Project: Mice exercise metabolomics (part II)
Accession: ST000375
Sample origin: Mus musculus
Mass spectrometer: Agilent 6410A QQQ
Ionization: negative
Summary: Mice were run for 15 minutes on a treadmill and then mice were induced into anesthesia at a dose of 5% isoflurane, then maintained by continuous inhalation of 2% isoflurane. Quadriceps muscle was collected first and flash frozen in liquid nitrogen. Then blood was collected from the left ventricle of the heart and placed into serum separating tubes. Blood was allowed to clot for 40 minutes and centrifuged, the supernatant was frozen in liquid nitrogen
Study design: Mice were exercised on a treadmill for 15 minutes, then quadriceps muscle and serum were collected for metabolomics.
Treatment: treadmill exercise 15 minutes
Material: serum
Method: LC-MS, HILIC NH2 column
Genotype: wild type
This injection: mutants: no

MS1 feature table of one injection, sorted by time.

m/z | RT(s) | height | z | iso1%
263.047 | 146 | 9.6e2 | - | -
390.824 | 146 | 8.8e2 | - | -
143.108 | 147 | 2.9e3 | 1 | 19
482.328 | 147 | 1.7e3 | - | -
236.181 | 147 | 1.6e3 | - | -
134.895 | 147 | 1.5e3 | - | -
129.092 | 147 | 1.5e3 | - | -
116.928 | 147 | 9.8e2 | - | -
966.999 | 148 | 3.9e3 | 1 | 22
982.995 | 148 | 3.2e3 | - | -
1033.988 | 148 | 1.5e3 | - | -
855.979 | 148 | 1.2e3 | - | -
487.375 | 149 | 1.8e3 | - | -
629.491 | 149 | 1.5e3 | 1 | 48
651.512 | 149 | 1.3e3 | - | -
374.300 | 149 | 1.3e3 | - | -
437.263 | 149 | 1.3e3 | - | -
679.539 | 149 | 1.2e3 | - | -
677.506 | 149 | 1.2e3 | - | -
231.046 | 149 | 1.0e3 | - | -
373.306 | 149 | 9.2e2 | - | -
628.518 | 149 | 8.5e2 | - | -
826.555 | 150 | 3.7e3 | 1 | 63
798.638 | 150 | 3.7e3 | 1 | 62
878.590 | 150 | 2.6e3 | 1 | 61
781.558 | 150 | 2.4e3 | - | -
233.155 | 150 | 2.3e3 | - | -
737.532 | 150 | 2.3e3 | - | -
853.572 | 150 | 1.8e3 | - | -
253.216 | 150 | 1.1e3 | - | -
560.330 | 150 | 1.1e3 | - | -
855.576 | 150 | 1.1e3 | - | -
630.345 | 150 | 9.3e2 | - | -
847.635 | 151 | 4.1e3 | - | -
604.316 | 151 | 3.8e3 | - | -
409.238 | 151 | 2.4e3 | - | -
873.699 | 151 | 2.4e3 | - | -
824.554 | 151 | 2.2e3 | - | -
832.597 | 151 | 2.1e3 | - | -
830.586 | 151 | 2.0e3 | 1 | 52
584.360 | 151 | 2.0e3 | 1 | 36
528.295 | 151 | 1.8e3 | - | -
241.084 | 151 | 1.8e3 | - | -
715.570 | 151 | 1.8e3 | - | -
856.566 | 151 | 1.5e3 | - | -
644.504 | 151 | 1.2e3 | - | -
754.534 | 151 | 1.1e3 | - | -
882.589 | 151 | 9.7e2 | - | -
580.350 | 152 | 3.5e3 | 1 | 54
800.555 | 152 | 3.2e3 | 1 | 54
588.264 | 152 | 8.8e2 | - | -
799.546 | 153 | 1.4e3 | - | -
809.503 | 154 | 2.1e3 | - | -
277.060 | 154 | 1.7e3 | - | -
329.247 | 154 | 1.4e3 | - | -
134.049 | 154 | 1.2e3 | - | -
732.498 | 155 | 3.3e3 | 1 | 40
758.513 | 155 | 3.2e3 | - | -
846.485 | 155 | 1.4e3 | - | -
303.233 | 156 | 1.5e3 | - | -
603.515 | 156 | 9.1e2 | - | -
688.493 | 157 | 3.6e3 | 1 | 37
712.497 | 157 | 2.2e3 | 1 | 48
690.507 | 157 | 1.8e3 | 1 | 41
686.485 | 157 | 9.7e2 | - | -
712.506 | 158 | 1.5e3 | 1 | 70
672.499 | 158 | 1.4e3 | 1 | 54
674.512 | 158 | 1.0e3 | - | -
850.538 | 160 | 1.2e3 | - | -
445.193 | 160 | 8.3e2 | - | -
154.948 | 162 | 2.0e3 | - | -
263.048 | 164 | 1.6e3 | - | -
225.084 | 164 | 8.3e2 | - | -
585.332 | 165 | 1.0e3 | 1 | 47
794.951 | 165 | 9.7e2 | - | -
848.524 | 166 | 1.3e3 | - | -
112.053 | 167 | 3.3e3 | - | -
653.470 | 167 | 3.1e3 | 1 | 40
602.321 | 167 | 1.3e3 | - | -
744.954 | 167 | 9.0e2 | - | -
669.459 | 168 | 3.3e3 | 1 | 39
556.319 | 168 | 1.3e3 | 1 | 35
697.491 | 168 | 1.1e3 | - | -
805.588 | 168 | 1.0e3 | - | -
849.558 | 168 | 9.8e2 | - | -
225.082 | 168 | 8.6e2 | - | -
285.102 | 169 | 3.9e3 | 1 | 20
867.540 | 169 | 3.6e3 | 1 | 64
700.520 | 169 | 3.6e3 | - | -
727.534 | 169 | 3.0e3 | - | -
739.589 | 169 | 1.5e3 | - | -
710.565 | 169 | 8.7e2 | - | -
489.278 | 170 | 3.3e3 | 1 | 37
779.597 | 170 | 3.2e3 | 1 | 55
725.516 | 170 | 2.9e3 | - | -
702.522 | 170 | 1.8e3 | 1 | 45
815.569 | 170 | 1.6e3 | - | -
141.018 | 170 | 1.5e3 | - | -
241.218 | 170 | 1.1e3 | - | -
602.310 | 170 | 1.0e3 | 1 | 43
699.501 | 171 | 3.3e3 | - | -
844.558 | 171 | 1.9e3 | 1 | 58
861.582 | 171 | 1.7e3 | - | -
863.577 | 171 | 1.2e3 | - | -
644.959 | 171 | 1.1e3 | - | -
230.991 | 171 | 9.8e2 | - | -
759.555 | 171 | 8.6e2 | - | -
675.496 | 172 | 2.7e3 | 1 | 41
709.559 | 172 | 1.8e3 | - | -
227.070 | 172 | 1.1e3 | - | -
803.589 | 172 | 9.8e2 | - | -
673.483 | 172 | 9.6e2 | 1 | 52
394.978 | 172 | 9.2e2 | - | -
695.534 | 172 | 8.7e2 | 1 | 42
121.035 | 173 | 1.5e3 | - | -
802.576 | 173 | 1.1e3 | - | -
172.959 | 174 | 3.0e3 | - | -
209.070 | 174 | 1.1e3 | - | -
738.516 | 175 | 2.8e3 | - | -
594.962 | 175 | 1.2e3 | - | -
213.127 | 175 | 1.0e3 | - | -
869.578 | 175 | 8.5e2 | - | -
464.313 | 176 | 3.8e3 | - | -
229.049 | 176 | 3.2e3 | - | -
249.036 | 176 | 2.1e3 | - | -
797.546 | 176 | 1.8e3 | - | -
254.097 | 176 | 1.5e3 | - | -
231.045 | 176 | 1.4e3 | - | -
702.533 | 176 | 1.1e3 | - | -
528.307 | 177 | 1.3e3 | - | -
724.524 | 177 | 9.3e2 | - | -
327.234 | 178 | 2.2e3 | 1 | 26
598.213 | 178 | 1.1e3 | - | -
134.072 | 178 | 8.4e2 | - | -
582.239 | 179 | 2.7e3 | 1 | 41
843.550 | 179 | 1.9e3 | - | -
263.118 | 179 | 1.9e3 | - | -
154.948 | 179 | 1.8e3 | - | -
983.000 | 179 | 1.5e3 | - | -
544.967 | 179 | 1.5e3 | - | -
199.805 | 179 | 1.0e3 | - | -
694.956 | 179 | 1.0e3 | - | -
538.269 | 179 | 1.0e3 | - | -
824.560 | 179 | 9.4e2 | - | -
286.103 | 180 | 8.4e2 | - | -
797.536 | 181 | 4.1e3 | 1 | 51
715.497 | 181 | 3.2e3 | - | -
799.551 | 181 | 2.3e3 | - | -
801.568 | 181 | 1.9e3 | - | -
280.985 | 181 | 1.3e3 | - | -
862.600 | 181 | 1.2e3 | 1 | 83
886.607 | 182 | 1.5e3 | 1 | 76
759.525 | 182 | 1.2e3 | - | -
761.535 | 183 | 4.0e3 | - | -
465.306 | 183 | 3.9e3 | 1 | 45
287.162 | 183 | 1.7e3 | - | -
321.210 | 183 | 1.2e3 | - | -
510.231 | 183 | 9.1e2 | - | -
163.062 | 184 | 2.0e3 | - | -
494.971 | 184 | 1.2e3 | - | -
834.563 | 184 | 9.6e2 | 1 | 77
351.222 | 184 | 8.6e2 | - | -
337.206 | 185 | 1.4e3 | - | -
223.084 | 185 | 1.3e3 | - | -
831.500 | 185 | 1.0e3 | - | -
143.046 | 185 | 9.6e2 | - | -
451.450 | 185 | 9.3e2 | - | -
244.067 | 185 | 9.3e2 | - | -
806.501 | 186 | 2.5e3 | - | -
906.635 | 186 | 2.4e3 | 1 | 44
208.072 | 186 | 2.3e3 | - | -
807.490 | 186 | 2.3e3 | - | -
307.196 | 186 | 1.3e3 | - | -
823.452 | 186 | 1.1e3 | - | -
367.230 | 186 | 1.0e3 | - | -
430.972 | 186 | 1.0e3 | - | -
235.182 | 187 | 2.2e3 | - | -
733.503 | 188 | 3.9e3 | 1 | 51
743.490 | 188 | 3.8e3 | 1 | 44
735.517 | 188 | 1.6e3 | 1 | 53
450.264 | 188 | 1.2e3 | - | -
904.621 | 188 | 1.1e3 | 1 | 54
803.467 | 188 | 9.2e2 | - | -
806.523 | 189 | 2.2e3 | - | -
878.604 | 189 | 1.6e3 | 1 | 51
444.973 | 189 | 1.4e3 | - | -
380.978 | 189 | 1.1e3 | - | -
395.388 | 190 | 1.4e3 | 1 | 39
222.101 | 190 | 1.1e3 | - | -
199.039 | 190 | 1.1e3 | - | -
707.486 | 191 | 1.5e3 | 1 | 36
248.049 | 191 | 1.1e3 | - | -
793.541 | 192 | 2.3e3 | - | -
353.208 | 192 | 1.9e3 | - | -
767.542 | 192 | 1.6e3 | - | -
263.116 | 192 | 1.3e3 | - | -
435.210 | 192 | 9.9e2 | - | -
269.055 | 193 | 2.2e3 | - | -
261.058 | 193 | 1.8e3 | - | -
821.527 | 193 | 1.4e3 | 1 | 66
850.562 | 193 | 1.1e3 | 1 | 59
705.473 | 193 | 8.8e2 | - | -
889.620 | 193 | 8.4e2 | - | -
309.174 | 194 | 2.3e3 | 1 | 17
795.535 | 194 | 2.1e3 | 1 | 60
383.352 | 194 | 1.2e3 | - | -
249.034 | 195 | 2.6e3 | - | -
794.544 | 195 | 2.4e3 | - | -
279.163 | 195 | 2.2e3 | 1 | 25
280.042 | 195 | 2.0e3 | - | -
180.991 | 195 | 1.5e3 | - | -
394.975 | 195 | 1.4e3 | - | -
250.145 | 195 | 1.3e3 | - | -
367.358 | 196 | 3.1e3 | 1 | 29
677.439 | 196 | 1.3e3 | - | -
271.077 | 196 | 1.3e3 | - | -
136.894 | 196 | 9.4e2 | - | -
381.371 | 196 | 9.0e2 | - | -
738.506 | 197 | 1.1e3 | - | -
260.071 | 197 | 1.1e3 | - | -
92.929 | 197 | 8.9e2 | - | -
569.255 | 198 | 2.5e3 | 1 | 30
230.987 | 198 | 1.6e3 | - | -
641.463 | 198 | 1.5e3 | 1 | 44
330.980 | 198 | 1.4e3 | - | -
819.558 | 198 | 1.3e3 | - | -
494.968 | 198 | 1.1e3 | - | -
868.576 | 198 | 1.1e3 | - | -
233.077 | 198 | 9.7e2 | - | -
130.993 | 199 | 1.6e3 | - | -
817.547 | 199 | 1.5e3 | - | -
151.061 | 199 | 1.3e3 | - | -
787.513 | 199 | 1.0e3 | - | -
248.045 | 199 | 8.9e2 | - | -
249.037 | 200 | 2.8e3 | - | -
195.811 | 200 | 1.8e3 | - | -
383.143 | 200 | 1.4e3 | - | -
194.988 | 200 | 8.4e2 | - | -
272.056 | 201 | 1.1e3 | - | -
211.066 | 201 | 9.2e2 | - | -
339.327 | 202 | 1.9e3 | - | -
365.342 | 202 | 1.8e3 | - | -
134.074 | 202 | 1.6e3 | - | -
258.075 | 203 | 2.5e3 | - | -
339.323 | 203 | 2.2e3 | - | -
134.895 | 203 | 2.0e3 | - | -
555.237 | 203 | 1.8e3 | - | -
280.983 | 203 | 1.4e3 | - | -
274.055 | 203 | 1.4e3 | - | -
767.537 | 203 | 1.2e3 | - | -
391.270 | 203 | 8.6e2 | - | -
369.125 | 204 | 2.0e3 | 1 | 29
527.396 | 204 | 1.9e3 | - | -
242.077 | 204 | 1.6e3 | - | -
143.041 | 204 | 1.4e3 | - | -
367.106 | 205 | 3.5e3 | 1 | 20
183.013 | 205 | 2.9e3 | - | -
197.808 | 205 | 2.1e3 | - | -
563.372 | 205 | 1.4e3 | 1 | 40
805.482 | 205 | 9.3e2 | - | -
136.891 | 205 | 8.6e2 | - | -
390.268 | 206 | 3.7e3 | - | -
219.044 | 206 | 1.0e3 | - | -
366.112 | 206 | 8.9e2 | - | -
176.046 | 207 | 2.3e3 | - | -
338.314 | 207 | 1.5e3 | - | -
222.099 | 207 | 1.4e3 | - | -
293.177 | 207 | 1.1e3 | - | -
260.074 | 207 | 1.0e3 | - | -
535.341 | 208 | 3.0e3 | 1 | 35
388.251 | 208 | 1.5e3 | - | -
417.075 | 208 | 9.9e2 | - | -
397.333 | 208 | 8.5e2 | - | -
165.077 | 209 | 1.7e3 | - | -
242.079 | 209 | 1.4e3 | - | -
275.169 | 210 | 1.3e3 | - | -
362.240 | 210 | 1.2e3 | - | -
513.376 | 210 | 9.4e2 | - | -
323.169 | 211 | 9.9e2 | - | -
985.492 | 211 | 9.0e2 | - | -
944.513 | 212 | 2.7e3 | - | -
967.517 | 212 | 2.3e3 | 1 | 57
537.335 | 212 | 1.1e3 | 1 | 40
151.060 | 212 | 9.3e2 | - | -
380.975 | 212 | 8.6e2 | - | -
500.366 | 213 | 2.3e3 | 1 | 29
297.277 | 213 | 2.0e3 | - | -
369.299 | 213 | 9.5e2 | - | -
335.295 | 213 | 8.4e2 | - | -
357.279 | 214 | 1.8e3 | 1 | 32
333.277 | 215 | 1.9e3 | - | -
969.522 | 215 | 1.7e3 | 1 | 63
355.267 | 216 | 3.3e3 | 1 | 33
485.348 | 216 | 1.3e3 | - | -
211.066 | 216 | 8.5e2 | - | -
367.228 | 217 | 1.5e3 | - | -
297.279 | 218 | 3.4e3 | 1 | 20
367.234 | 218 | 1.3e3 | - | -
134.053 | 219 | 1.2e3 | - | -
923.562 | 219 | 1.1e3 | - | -
249.037 | 220 | 1.3e3 | - | -
225.082 | 220 | 9.5e2 | - | -
899.567 | 221 | 2.7e3 | 1 | 59
959.484 | 222 | 1.7e3 | 1 | 61
897.550 | 224 | 2.0e3 | 1 | 61
507.302 | 224 | 1.3e3 | 1 | 49
379.249 | 224 | 1.2e3 | 1 | 37
286.102 | 224 | 8.3e2 | - | -
895.535 | 225 | 1.9e3 | 1 | 60
319.237 | 225 | 1.6e3 | - | -
967.521 | 225 | 1.2e3 | - | -
295.264 | 226 | 2.9e3 | 1 | 23
315.232 | 226 | 1.8e3 | - | -
946.517 | 226 | 1.5e3 | - | -
901.574 | 226 | 1.1e3 | 1 | 50
463.325 | 226 | 1.0e3 | - | -
143.037 | 227 | 1.4e3 | - | -
471.333 | 227 | 8.5e2 | - | -
181.072 | 228 | 3.2e3 | 1 | 11
101.025 | 228 | 1.8e3 | - | -
271.087 | 228 | 1.1e3 | - | -
131.034 | 228 | 8.4e2 | - | -
905.520 | 229 | 1.6e3 | 1 | 48
507.321 | 229 | 1.2e3 | - | -
483.296 | 229 | 1.2e3 | - | -
339.210 | 230 | 3.9e3 | 1 | 23
341.213 | 230 | 2.2e3 | - | -
319.228 | 230 | 1.9e3 | - | -
941.492 | 230 | 1.2e3 | - | -
134.049 | 230 | 9.9e2 | - | -
209.076 | 230 | 8.3e2 | - | -
377.235 | 231 | 3.2e3 | 1 | 33
945.514 | 231 | 3.1e3 | - | -
461.311 | 232 | 3.6e3 | 1 | 29
71.015 | 232 | 1.5e3 | - | -
171.102 | 232 | 1.1e3 | - | -
128.072 | 232 | 9.8e2 | - | -
341.111 | 232 | 9.2e2 | - | -
113.025 | 233 | 3.6e3 | - | -
849.551 | 233 | 1.7e3 | 1 | 60
875.537 | 233 | 1.2e3 | 1 | 66
879.506 | 233 | 1.1e3 | - | -
177.044 | 233 | 9.5e2 | - | -
121.031 | 234 | 2.2e3 | - | -
847.540 | 234 | 1.2e3 | 1 | 72
271.085 | 234 | 9.2e2 | - | -
241.073 | 234 | 8.4e2 | - | -
855.503 | 235 | 2.2e3 | 1 | 63
459.296 | 235 | 2.1e3 | 1 | 37
375.221 | 235 | 1.9e3 | - | -
847.529 | 235 | 1.5e3 | 1 | 57
241.076 | 235 | 8.6e2 | - | -
85.030 | 236 | 1.2e3 | - | -
291.212 | 236 | 1.1e3 | - | -
831.503 | 237 | 3.7e3 | 1 | 56
435.297 | 237 | 3.4e3 | 1 | 41
201.023 | 237 | 3.1e3 | - | -
271.231 | 237 | 1.5e3 | - | -
130.993 | 237 | 1.4e3 | - | -
481.317 | 237 | 1.0e3 | - | -
253.087 | 237 | 9.6e2 | - | -
225.079 | 237 | 8.7e2 | - | -
180.989 | 237 | 8.3e2 | - | -
821.519 | 238 | 2.5e3 | 1 | 46
280.982 | 238 | 1.2e3 | - | -
363.213 | 238 | 1.1e3 | - | -
823.534 | 238 | 1.0e3 | 1 | 44
271.089 | 238 | 8.8e2 | - | -
444.971 | 238 | 8.5e2 | - | -
161.046 | 239 | 1.8e3 | - | -
377.087 | 240 | 1.9e3 | - | -
819.512 | 240 | 9.1e2 | - | -
180.991 | 241 | 1.2e3 | - | -
152.043 | 242 | 1.4e3 | - | -
805.487 | 242 | 1.1e3 | - | -
901.553 | 242 | 1.0e3 | - | -
312.141 | 243 | 1.5e3 | - | -
275.201 | 243 | 1.4e3 | - | -
330.982 | 243 | 9.4e2 | - | -
203.996 | 244 | 1.3e3 | - | -
215.165 | 244 | 1.1e3 | - | -
349.205 | 245 | 9.4e2 | - | -
265.218 | 246 | 9.7e2 | - | -
212.066 | 247 | 2.1e3 | - | -
124.009 | 247 | 8.7e2 | - | -
557.289 | 247 | 8.6e2 | - | -
899.314 | 248 | 1.2e3 | - | -
297.245 | 249 | 2.6e3 | 1 | 24
249.185 | 249 | 1.1e3 | - | -
129.092 | 249 | 9.7e2 | - | -
369.119 | 250 | 2.9e3 | 1 | 18
897.316 | 251 | 4.1e3 | 1 | 37
218.037 | 251 | 1.2e3 | - | -
187.008 | 252 | 2.5e3 | - | -
343.228 | 252 | 2.4e3 | - | -
146.001 | 252 | 1.3e3 | - | -
251.202 | 253 | 4.0e3 | 1 | 23
129.093 | 253 | 9.4e2 | - | -
555.274 | 254 | 3.1e3 | 1 | 32
555.271 | 255 | 2.5e3 | 1 | 41
